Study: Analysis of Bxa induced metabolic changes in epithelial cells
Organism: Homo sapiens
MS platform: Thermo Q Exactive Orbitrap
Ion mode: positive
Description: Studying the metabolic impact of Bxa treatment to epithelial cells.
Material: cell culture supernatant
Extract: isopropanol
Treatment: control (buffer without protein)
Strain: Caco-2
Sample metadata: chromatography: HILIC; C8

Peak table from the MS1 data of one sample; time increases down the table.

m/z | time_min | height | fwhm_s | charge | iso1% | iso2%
72.081 | 9.99 | 2.6e4 | 34 | - | - | -
189.179 | 10.01 | 1.2e5 | 4 | 1 | 3 | -
171.149 | 10.01 | 1.1e5 | 8 | 1 | 10 | -
656.416 | 10.01 | 1.7e4 | 4 | - | - | -
144.982 | 10.02 | 5.2e4 | 17 | - | - | -
250.988 | 10.02 | 1.8e4 | 31 | - | - | -
162.112 | 10.03 | 3.1e4 | 91 | - | - | -
510.194 | 10.03 | 2.3e4 | 9 | 2 | 48 | -
170.092 | 10.04 | 1.1e5 | 3 | - | - | -
203.150 | 10.05 | 1.5e5 | 4 | - | - | -
197.173 | 10.05 | 3.6e4 | 21 | - | - | -
178.086 | 10.05 | 3.2e4 | 5 | - | - | -
170.092 | 10.07 | 1.7e5 | 2 | - | - | -
262.180 | 10.07 | 3.1e4 | 126 | - | - | -
438.379 | 10.08 | 2.3e4 | 287 | - | - | -
203.081 | 10.08 | 1.2e5 | 35 | - | - | -
171.085 | 10.08 | 1.9e4 | 33 | - | - | -
156.077 | 10.11 | 1.4e5 | 2 | - | - | -
170.081 | 10.14 | 1.9e5 | 20 | - | - | -
289.293 | 10.14 | 5.3e4 | 172 | - | - | -
526.432 | 10.16 | 2.3e4 | 43 | 1 | 37 | -
170.081 | 10.18 | 1.6e5 | 3 | - | - | -
184.986 | 10.18 | 2.3e4 | 54 | - | - | -
317.325 | 10.18 | 2.4e4 | 118 | - | - | -
84.960 | 10.19 | 9.3e4 | 55 | - | - | -
203.081 | 10.20 | 1.2e5 | 3 | - | - | -
180.087 | 10.20 | 2.6e4 | 364 | - | - | -
152.071 | 10.20 | 2.0e4 | 26 | - | - | -
228.196 | 10.21 | 4.2e4 | 363 | - | - | -
282.905 | 10.21 | 2.8e4 | 31 | - | - | -
203.081 | 10.22 | 1.2e5 | 1 | - | - | -
316.321 | 10.22 | 9.9e4 | 177 | - | - | -
124.087 | 10.23 | 2.2e4 | 23 | - | - | -
166.086 | 10.24 | 3.4e4 | 366 | - | - | -
203.081 | 10.24 | 1.2e5 | 5 | - | - | -
132.102 | 10.25 | 1.4e5 | 34 | - | - | -
220.935 | 10.26 | 4.2e4 | 39 | - | - | -
74.096 | 10.26 | 9.4e4 | 47 | - | - | -
152.947 | 10.26 | 2.9e4 | 41 | - | - | -
143.997 | 10.27 | 8.7e4 | 23 | - | - | -
163.133 | 10.28 | 1.5e5 | 44 | - | - | -
288.922 | 10.28 | 4.5e4 | 40 | - | - | -
350.893 | 10.30 | 1.9e4 | 32 | - | - | -
296.046 | 10.30 | 7.7e4 | 28 | - | - | -
330.300 | 10.30 | 2.4e4 | 166 | - | - | -
185.115 | 10.30 | 2.0e4 | 26 | - | - | -
171.186 | 10.30 | 1.8e4 | 45 | - | - | -
162.076 | 10.31 | 5.4e4 | 47 | - | - | -
491.247 | 10.32 | 1.7e4 | 5 | 1 | 25 | -
132.102 | 10.36 | 1.2e5 | 47 | - | - | -
156.077 | 10.36 | 9.3e4 | 8 | - | - | -
170.092 | 10.38 | 1.4e5 | 10 | - | - | -
140.068 | 10.41 | 2.4e4 | 39 | - | - | -
604.255 | 10.42 | 5.1e4 | 13 | 1 | 27 | -
252.144 | 10.42 | 3.4e4 | 4 | 1 | 10 | -
666.226 | 10.42 | 1.9e4 | 13 | - | - | -
176.092 | 10.42 | 3.6e4 | 18 | - | - | -
357.161 | 10.43 | 3.2e4 | 8 | 2 | 39 | -
425.199 | 10.43 | 2.2e4 | 12 | - | - | -
596.289 | 10.44 | 2.5e4 | 13 | - | - | -
156.077 | 10.45 | 8.6e4 | 20 | - | - | -
307.653 | 10.46 | 6.1e4 | 24 | - | - | -
298.648 | 10.46 | 2.4e4 | 6 | - | - | -
407.188 | 10.46 | 2.2e4 | 13 | - | - | -
198.124 | 10.47 | 2.0e4 | 4 | - | - | -
318.600 | 10.48 | 1.8e4 | 10 | - | - | -
113.107 | 10.49 | 2.4e4 | 5 | - | - | -
177.123 | 10.52 | 2.7e4 | 11 | - | - | -
707.264 | 10.54 | 2.2e4 | 20 | - | - | -
685.283 | 10.55 | 1.2e5 | 16 | 1 | 29 | -
344.143 | 10.56 | 3.7e4 | 20 | - | - | -
614.300 | 10.57 | 3.2e4 | 19 | - | - | -
308.155 | 10.57 | 1.7e4 | 12 | - | - | -
537.195 | 10.57 | 1.1e5 | 3 | 1 | 17 | 4
342.063 | 10.57 | 2.4e4 | 4 | - | - | -
429.197 | 10.57 | 2.0e4 | 4 | 2 | 45 | -
104.107 | 10.58 | 1.0e5 | 4 | 1 | 5 | -
296.066 | 10.58 | 8.2e4 | 4 | 1 | 10 | 7
544.247 | 10.58 | 2.5e4 | 20 | 1 | 25 | -
362.118 | 10.61 | 3.5e4 | 13 | - | - | -
164.074 | 10.63 | 4.4e4 | 7 | - | - | -
102.055 | 10.63 | 3.6e4 | 9 | - | - | -
203.081 | 10.71 | 1.2e5 | 5 | - | - | -
86.096 | 10.73 | 4.6e4 | 12 | - | - | -
260.197 | 10.75 | 4.0e4 | 4 | 1 | 16 | -
144.982 | 10.76 | 6.2e4 | 43 | - | - | -
203.081 | 10.79 | 1.2e5 | 5 | - | - | -
141.959 | 10.79 | 6.9e4 | 45 | - | - | -
86.096 | 10.79 | 5.1e4 | 3 | - | - | -
74.096 | 10.85 | 9.1e4 | 17 | - | - | -
86.096 | 10.85 | 5.0e4 | 11 | - | - | -
350.153 | 10.85 | 1.8e4 | 14 | - | - | -
144.982 | 10.87 | 6.3e4 | 7 | - | - | -
250.178 | 10.89 | 3.8e4 | 131 | - | - | -
203.081 | 10.90 | 1.2e5 | 5 | - | - | -
74.096 | 10.91 | 8.4e4 | 2 | - | - | -
187.126 | 10.91 | 1.8e4 | 7 | - | - | -
118.065 | 10.92 | 4.6e4 | 73 | - | - | -
163.133 | 10.94 | 1.6e5 | 38 | - | - | -
203.081 | 10.94 | 1.2e5 | 3 | - | - | -
74.096 | 10.97 | 8.3e4 | 2 | - | - | -
570.458 | 10.97 | 1.7e4 | 119 | - | - | -
246.181 | 10.98 | 8.2e4 | 4 | - | - | -
170.081 | 11.06 | 1.2e5 | 1 | - | - | -
158.027 | 11.08 | 1.5e5 | 75 | - | - | -
74.096 | 11.08 | 8.9e4 | 6 | - | - | -
203.081 | 11.11 | 1.2e5 | 7 | - | - | -
163.133 | 11.14 | 1.6e5 | 17 | - | - | -
162.076 | 11.16 | 5.8e4 | 40 | - | - | -
242.642 | 11.16 | 2.3e4 | 6 | - | - | -
152.118 | 11.16 | 2.3e4 | 364 | - | - | -
74.096 | 11.16 | 8.5e4 | 2 | - | - | -
128.071 | 11.17 | 5.0e4 | 105 | - | - | -
129.102 | 11.18 | 7.6e4 | 5 | 1 | 7 | -
203.081 | 11.21 | 1.2e5 | 3 | - | - | -
86.096 | 11.24 | 5.1e4 | 42 | - | - | -
203.081 | 11.26 | 1.2e5 | 2 | - | - | -
170.081 | 11.28 | 1.1e5 | 45 | - | - | -
482.405 | 11.28 | 2.6e4 | 365 | - | - | -
203.081 | 11.30 | 1.2e5 | 3 | - | - | -
74.096 | 11.30 | 1.0e5 | 13 | 1 | 5 | -
223.988 | 11.32 | 2.7e4 | 251 | - | - | -
203.081 | 11.34 | 1.2e5 | 3 | - | - | -
132.102 | 11.38 | 1.2e5 | 50 | - | - | -
203.081 | 11.40 | 1.2e5 | 3 | - | - | -
74.096 | 11.46 | 9.0e4 | 9 | - | - | -
162.076 | 11.47 | 6.1e4 | 13 | - | - | -
141.959 | 11.48 | 1.3e5 | 41 | 1 | 3 | -
203.081 | 11.51 | 1.2e5 | 2 | - | - | -
146.081 | 11.51 | 5.5e4 | 120 | - | - | -
130.159 | 11.55 | 2.2e4 | 281 | - | - | -
184.073 | 11.56 | 2.7e4 | 30 | - | - | -
158.027 | 11.60 | 1.5e5 | 31 | - | - | -
171.149 | 11.60 | 6.1e4 | 271 | - | - | -
163.133 | 11.62 | 1.7e5 | 25 | - | - | -
179.128 | 11.62 | 4.1e4 | 5 | 2 | 28 | -
203.081 | 11.63 | 1.3e5 | 6 | - | - | -
357.250 | 11.63 | 3.1e4 | 6 | 1 | 19 | -
158.027 | 11.70 | 1.6e5 | 11 | - | - | -
203.081 | 11.70 | 1.3e5 | 5 | - | - | -
74.096 | 11.71 | 9.2e4 | 9 | - | - | -
162.076 | 11.72 | 5.9e4 | 15 | - | - | -
144.982 | 11.73 | 8.1e4 | 66 | - | - | -
203.081 | 11.76 | 1.3e5 | 4 | - | - | -
74.096 | 11.77 | 8.8e4 | 2 | - | - | -
162.076 | 11.77 | 5.6e4 | 2 | - | - | -
86.096 | 11.83 | 5.0e4 | 45 | - | - | -
203.081 | 11.87 | 1.3e5 | 5 | - | - | -
163.133 | 11.87 | 1.7e5 | 16 | - | - | -
162.076 | 11.88 | 5.9e4 | 8 | 1 | 6 | -
158.027 | 11.88 | 1.6e5 | 8 | - | - | -
163.133 | 11.93 | 1.6e5 | 2 | - | - | -
74.096 | 11.95 | 9.5e4 | 21 | - | - | -
214.084 | 11.95 | 1.8e4 | 14 | - | - | -
163.133 | 11.99 | 1.8e5 | 10 | - | - | -
132.102 | 11.99 | 1.1e5 | 6 | - | - | -
125.986 | 12.00 | 1.9e5 | 1 | - | - | -
623.396 | 12.02 | 1.7e4 | 3 | - | - | -
158.027 | 12.02 | 1.6e5 | 3 | - | - | -
203.081 | 12.04 | 1.3e5 | 9 | - | - | -
158.027 | 12.06 | 1.7e5 | 7 | - | - | -
203.081 | 12.07 | 1.2e5 | 2 | - | - | -
170.081 | 12.07 | 8.9e4 | 11 | - | - | -
121.966 | 12.10 | 1.8e4 | 295 | - | - | -
128.071 | 12.12 | 5.0e4 | 68 | - | - | -
123.080 | 12.14 | 1.9e4 | 364 | - | - | -
203.081 | 12.16 | 1.3e5 | 5 | - | - | -
163.133 | 12.16 | 1.8e5 | 2 | - | - | -
113.964 | 12.18 | 4.0e4 | 53 | - | - | -
163.133 | 12.20 | 1.7e5 | 2 | - | - | -
158.027 | 12.20 | 1.6e5 | 4 | - | - | -
132.102 | 12.21 | 1.1e5 | 2 | - | - | -
185.092 | 12.23 | 1.7e4 | 287 | - | - | -
182.985 | 12.23 | 6.2e4 | 61 | - | - | -
125.986 | 12.24 | 1.9e5 | 3 | - | - | -
132.102 | 12.24 | 1.1e5 | 2 | - | - | -
203.081 | 12.25 | 1.2e5 | 2 | - | - | -
170.081 | 12.25 | 8.2e4 | 142 | - | - | -
74.096 | 12.27 | 8.8e4 | 4 | - | - | -
125.986 | 12.31 | 2.0e5 | 2 | - | - | -
74.096 | 12.33 | 8.8e4 | 3 | - | - | -
163.133 | 12.34 | 1.8e5 | 9 | - | - | -
203.081 | 12.34 | 1.2e5 | 2 | - | - | -
125.986 | 12.35 | 1.9e5 | 2 | - | - | -
158.027 | 12.36 | 1.7e5 | 6 | - | - | -
203.081 | 12.37 | 1.2e5 | 2 | - | - | -
195.123 | 12.37 | 3.6e4 | 154 | - | - | -
215.089 | 12.37 | 1.8e4 | 36 | - | - | -
144.982 | 12.39 | 7.9e4 | 33 | - | - | -
74.096 | 12.39 | 8.5e4 | 2 | 1 | 7 | -
203.081 | 12.41 | 1.3e5 | 3 | - | - | -
353.936 | 12.41 | 1.9e4 | 282 | - | - | -
163.133 | 12.43 | 1.8e5 | 7 | - | - | -
74.096 | 12.43 | 8.7e4 | 3 | - | - | -
162.076 | 12.44 | 6.7e4 | 11 | 1 | 8 | -
182.985 | 12.47 | 6.3e4 | 19 | - | - | -
203.081 | 12.51 | 1.3e5 | 6 | - | - | -
74.096 | 12.51 | 9.9e4 | 6 | - | - | -
86.096 | 12.53 | 4.7e4 | 13 | - | - | -
125.986 | 12.55 | 1.9e5 | 4 | - | - | -
